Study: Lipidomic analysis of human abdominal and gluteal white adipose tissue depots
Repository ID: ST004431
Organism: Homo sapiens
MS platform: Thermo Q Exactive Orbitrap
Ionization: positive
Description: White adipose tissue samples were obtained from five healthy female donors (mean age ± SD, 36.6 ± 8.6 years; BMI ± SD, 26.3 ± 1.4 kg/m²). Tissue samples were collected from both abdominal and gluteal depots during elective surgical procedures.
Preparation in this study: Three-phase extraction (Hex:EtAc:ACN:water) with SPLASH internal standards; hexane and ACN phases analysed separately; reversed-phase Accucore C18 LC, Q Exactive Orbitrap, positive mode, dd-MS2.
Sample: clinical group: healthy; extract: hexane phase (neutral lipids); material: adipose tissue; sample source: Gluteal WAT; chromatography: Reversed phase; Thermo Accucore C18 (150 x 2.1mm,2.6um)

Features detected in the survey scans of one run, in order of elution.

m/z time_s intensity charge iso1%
638.574 1399 6.2e5 - -
1031.825 1399 4.9e5 1 77
887.749 1399 4.3e5 - -
822.794 1399 3.9e5 - -
284.332 1399 3.0e5 - -
958.752 1399 3.0e5 - -
903.858 1399 2.6e5 - -
636.558 1399 2.5e5 - -
982.767 1399 2.5e5 - -
611.546 1399 1.9e5 - -
923.875 1399 1.6e5 - -
965.779 1402 7.0e5 1 69
488.396 1402 6.8e5 - -
893.930 1402 5.6e5 - -
591.537 1402 5.5e5 1 54
792.710 1402 5.3e5 - -
593.552 1402 5.2e5 1 45
565.555 1402 4.8e5 - -
619.568 1402 3.1e5 - -
1033.766 1402 2.5e5 - -
686.203 1402 2.5e5 - -
728.518 1402 2.1e5 - -
601.522 1402 2.0e5 - -
640.588 1402 1.9e5 - -
474.380 1402 1.8e5 - -
1141.013 1402 1.5e5 - -
869.758 1404 1.5e6 1 62
1010.913 1404 1.2e6 1 65
768.709 1404 2.8e5 - -
309.228 1404 2.3e5 - -
256.963 1404 1.8e5 - -
527.436 1404 1.8e5 - -
422.883 1404 1.7e5 - -
760.825 1404 1.7e5 - -
664.459 1407 3.8e5 - -
640.465 1407 3.7e5 - -
403.234 1407 3.5e5 - -
855.778 1407 3.2e5 - -
420.333 1407 2.7e5 - -
301.142 1407 2.5e5 - -
